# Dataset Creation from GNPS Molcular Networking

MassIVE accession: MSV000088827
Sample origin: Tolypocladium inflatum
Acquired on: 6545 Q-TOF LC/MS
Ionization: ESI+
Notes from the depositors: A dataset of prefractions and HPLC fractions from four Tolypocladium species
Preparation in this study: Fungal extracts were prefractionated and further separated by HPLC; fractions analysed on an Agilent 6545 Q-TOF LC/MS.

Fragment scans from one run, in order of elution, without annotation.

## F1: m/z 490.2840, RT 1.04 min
89.0601 : 53
103.0383 : 100
103.8493 : 8
104.0434 : 27
133.0865 : 81
177.1129 : 57
372.8219 : 22
427.0949 : 15
432.9326 : 16
474.2590 : 19
474.2788 : 6

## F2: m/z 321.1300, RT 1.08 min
67.0293 : 94
138.0562 : 42
218.8666 : 68
248.8379 : 4
250.8342 : 100
266.8724 : 33

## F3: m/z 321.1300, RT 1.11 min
84.0814 : 100
97.0654 : 26
142.9250 : 80
193.8790 : 23
216.8522 : 21
232.8573 : 13

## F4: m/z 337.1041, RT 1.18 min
51.0231 : 45
62.9297 : 100
84.9588 : 78
110.9476 : 44
115.9236 : 27
181.9008 : 17
204.8880 : 59
280.7867 : 92
281.1623 : 58
315.6652 : 25

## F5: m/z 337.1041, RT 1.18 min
77.0388 : 58
104.0473 : 29
110.9175 : 28
117.9086 : 92
128.8931 : 100
158.8791 : 11
193.0631 : 14
202.8829 : 11
212.8382 : 42
280.8649 : 74

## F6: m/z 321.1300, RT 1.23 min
166.1084 : 5
196.9163 : 20
213.7891 : 1
227.1044 : 10
275.1443 : 4
292.8097 : 6
295.1816 : 11
302.8786 : 3
305.8675 : 2
321.1326 : 100

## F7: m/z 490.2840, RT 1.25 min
89.0601 : 100
90.0623 : 33
90.9748 : 32
103.0397 : 40
103.0762 : 46
231.0953 : 24
341.1813 : 24
429.2544 : 5
447.8695 : 41
482.6745 : 50
490.2895 : 16

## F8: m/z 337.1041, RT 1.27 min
103.0367 : 88
124.9915 : 100
204.8893 : 22
237.8369 : 50
242.8479 : 93
246.8170 : 89
261.7659 : 95
268.8408 : 58
285.9001 : 22
322.8470 : 8

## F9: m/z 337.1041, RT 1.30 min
87.0437 : 72
187.0985 : 100
202.8871 : 56
233.8395 : 15
240.9486 : 20
270.8607 : 26
278.8578 : 94

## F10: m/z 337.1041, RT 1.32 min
72.9380 : 62
74.9337 : 19
87.0451 : 55
90.9046 : 19
126.8935 : 53
154.0748 : 100
215.7841 : 32
284.8510 : 14

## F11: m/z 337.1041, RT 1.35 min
90.9812 : 22
188.9130 : 62
196.8944 : 4
242.8904 : 85
249.1506 : 73
280.7935 : 46
285.7886 : 98
295.7970 : 100
324.8615 : 79

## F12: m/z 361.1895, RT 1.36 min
146.0611 : 14
201.8627 : 22
209.9389 : 24
261.8444 : 45
289.1359 : 100
307.0516 : 17
317.0182 : 46
318.7466 : 16
318.7890 : 58
326.8554 : 11
330.1689 : 33

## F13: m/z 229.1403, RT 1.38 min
56.9656 : 22
60.9865 : 16
71.9293 : 35
72.9372 : 59
84.9605 : 100
107.0642 : 16
112.9000 : 82
128.8718 : 4
136.9186 : 48
139.8624 : 23
144.9154 : 15
194.0576 : 12

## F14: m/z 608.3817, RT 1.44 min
89.0595 : 100
133.0838 : 18
434.9248 : 30
473.0334 : 7

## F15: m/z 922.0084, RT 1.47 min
73.0093 : 9
82.9699 : 12
153.9864 : 10
225.9303 : 3
229.9211 : 19
321.9291 : 21
322.9229 : 7
342.9267 : 32
342.9701 : 2
412.9387 : 12
453.9436 : 25
481.2599 : 5
515.9755 : 4
552.0070 : 17
565.9648 : 25
597.6102 : 9
657.9796 : 12
666.0192 : 5
677.9832 : 41
678.9725 : 8
789.9878 : 46
790.4033 : 6
790.8517 : 5
790.9745 : 11
807.9895 : 5
922.0093 : 100

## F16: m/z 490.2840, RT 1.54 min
90.0652 : 57
103.0400 : 19
119.0729 : 27
133.0844 : 94
147.0640 : 100
221.1362 : 11
263.1470 : 46
279.1479 : 34
353.2138 : 25
431.9861 : 20
432.7286 : 15
448.6768 : 16
453.2460 : 38
473.2586 : 28
474.2584 : 18

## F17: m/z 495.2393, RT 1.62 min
287.9125 : 57
380.8558 : 6
430.7019 : 54
439.7513 : 52
495.2434 : 100

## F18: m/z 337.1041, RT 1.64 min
55.0180 : 43
131.1011 : 100
133.1033 : 46
189.0907 : 86
204.8941 : 23
207.1026 : 15
223.1539 : 53
246.9369 : 29
251.0379 : 29
291.8408 : 13
296.8114 : 21
297.8474 : 43
300.8505 : 24
319.8568 : 24
321.0764 : 37
335.1634 : 69

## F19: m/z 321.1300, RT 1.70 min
149.1512 : 7
192.8546 : 37
197.1882 : 40
231.8506 : 15
247.8101 : 5
249.9075 : 6
261.8171 : 23
261.8830 : 32
276.8932 : 11
284.8721 : 9
321.1282 : 100

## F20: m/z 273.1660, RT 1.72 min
55.9348 : 34
56.9653 : 93
72.9363 : 24
81.0331 : 100
112.8973 : 28
143.8643 : 20
150.8834 : 42
158.8974 : 80

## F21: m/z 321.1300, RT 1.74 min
158.9063 : 37
187.0606 : 37
199.9846 : 4
231.0638 : 37
260.1378 : 8
261.1885 : 40
274.8496 : 37
280.0255 : 22
284.8483 : 45
300.0255 : 20
302.8878 : 78
321.1270 : 100

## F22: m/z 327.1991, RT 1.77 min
51.9401 : 100
51.9612 : 4
74.9314 : 24
107.0609 : 75
129.8628 : 42
188.8607 : 58
202.8277 : 18
205.9201 : 18
237.1513 : 9
253.8331 : 56
266.7876 : 76

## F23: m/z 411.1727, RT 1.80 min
80.0542 : 34
89.0589 : 8
121.1010 : 24
133.0834 : 23
174.0389 : 14
209.1228 : 11
213.1225 : 18
217.1235 : 12
221.0814 : 15
267.8466 : 20
300.8563 : 8
340.7979 : 3
348.7708 : 19
394.8654 : 5
411.1742 : 100

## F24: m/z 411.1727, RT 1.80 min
70.0646 : 27
84.9613 : 31
95.0848 : 28
132.0791 : 16
157.0892 : 22
158.0972 : 100
183.0075 : 20
184.1099 : 26
236.0740 : 29
254.0840 : 56
277.1435 : 21
301.1695 : 11
314.8098 : 18
316.1884 : 8
330.1642 : 19
331.2109 : 14
332.2172 : 36
345.1927 : 20
351.7862 : 17
356.1136 : 21
381.1206 : 8
382.1275 : 24
396.1432 : 8

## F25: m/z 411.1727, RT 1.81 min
83.9749 : 85
168.8652 : 13
171.1050 : 68
172.1111 : 46
202.8990 : 23
224.0339 : 15
225.1461 : 36
258.1290 : 100
260.1226 : 42
272.1269 : 40
273.1356 : 54
298.1436 : 35
298.1958 : 47
299.1527 : 24
301.1313 : 27
301.1721 : 35
302.1721 : 69
329.1626 : 71
381.1206 : 12
395.1411 : 54

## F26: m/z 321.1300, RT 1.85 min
234.8400 : 24
258.9070 : 100
275.8329 : 54
276.8022 : 46
276.8830 : 49
281.1096 : 22
286.8527 : 7
303.1464 : 55
306.8473 : 17
321.1334 : 64

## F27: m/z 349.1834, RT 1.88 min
81.0698 : 29
140.0854 : 56
156.0938 : 100
157.0891 : 17
190.8512 : 49
195.8419 : 27
235.0835 : 76
240.8796 : 15
250.9000 : 62
291.1532 : 27

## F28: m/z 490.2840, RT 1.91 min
103.0410 : 100
161.1175 : 34
177.1102 : 18
244.9380 : 30
358.8130 : 27
364.9540 : 51
401.7657 : 11
413.0229 : 11
451.7736 : 9
452.4995 : 5

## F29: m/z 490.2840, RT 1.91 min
103.0401 : 21
104.0432 : 88
156.8888 : 36
228.1483 : 60
239.8357 : 100
328.7462 : 32
417.7798 : 22
474.2140 : 50

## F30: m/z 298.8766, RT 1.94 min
69.0700 : 40
105.0706 : 100
121.1021 : 9
181.1939 : 13
192.8836 : 19
232.0628 : 5

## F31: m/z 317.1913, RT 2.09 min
197.1347 : 12
242.8736 : 13
243.8061 : 9
244.7895 : 3
274.7993 : 11
276.8191 : 11
282.8826 : 9
302.8559 : 12
317.1920 : 100

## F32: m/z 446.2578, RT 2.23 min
64.9768 : 12
89.0601 : 100
104.0409 : 39
192.8651 : 7
295.9141 : 15
354.8021 : 26

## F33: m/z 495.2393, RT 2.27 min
147.0636 : 20
230.8856 : 23
382.7913 : 6
436.7948 : 24
440.1930 : 12
476.7718 : 17
477.7895 : 23
478.7865 : 39
495.2424 : 100

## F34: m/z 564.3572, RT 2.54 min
89.0611 : 100
133.0874 : 21
177.1101 : 38
178.1151 : 11
184.0736 : 40
327.2006 : 27
418.8700 : 63
473.7742 : 74
483.6656 : 33
510.7039 : 26

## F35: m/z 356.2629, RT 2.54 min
73.0277 : 36
89.0601 : 100
133.0868 : 53
172.9415 : 24
214.0928 : 7
220.8623 : 10
244.9795 : 8
277.1628 : 9
283.8190 : 12
285.8129 : 13
298.7864 : 13
319.0181 : 8
338.8114 : 13
339.7480 : 21
340.1925 : 8

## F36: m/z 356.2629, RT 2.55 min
64.9262 : 10
69.9336 : 66
124.8764 : 45
125.0230 : 100
147.8646 : 48
158.8798 : 5
196.8553 : 12
232.8302 : 80
310.7930 : 89

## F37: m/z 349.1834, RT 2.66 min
89.0616 : 2
216.8374 : 22
218.8941 : 3
250.9891 : 13
260.1434 : 5
260.8393 : 21
285.1854 : 25
304.9088 : 13
305.9411 : 7
331.8503 : 4
332.1637 : 3
349.1860 : 100

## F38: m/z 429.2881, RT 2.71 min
89.0597 : 35
133.0869 : 30
147.0486 : 9
177.1106 : 12
215.1167 : 24
219.1250 : 4
231.1118 : 12
231.1275 : 4
236.9372 : 9
298.0963 : 16
340.8023 : 8
342.8015 : 4
372.2553 : 17
386.8059 : 5
392.9961 : 4
411.7590 : 8
429.2871 : 100

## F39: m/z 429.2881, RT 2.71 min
103.0399 : 41
103.0508 : 7
152.1061 : 43
198.1225 : 15
248.1682 : 17
274.8518 : 27
296.8082 : 30
320.8173 : 13
331.2137 : 14
337.8691 : 8
342.2047 : 16
343.7364 : 22
351.7579 : 30
357.2334 : 81
367.7367 : 10
371.2471 : 100
388.1811 : 18

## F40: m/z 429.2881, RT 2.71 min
87.0434 : 27
89.0585 : 81
104.1079 : 32
112.9212 : 66
118.9289 : 14
154.9902 : 34
156.8893 : 79
156.9276 : 4
157.0844 : 20
182.0941 : 6
198.1263 : 93
278.8338 : 12
329.2000 : 31
340.1949 : 40
341.2274 : 14
342.2094 : 28
343.2126 : 100
355.2131 : 79
357.2278 : 82
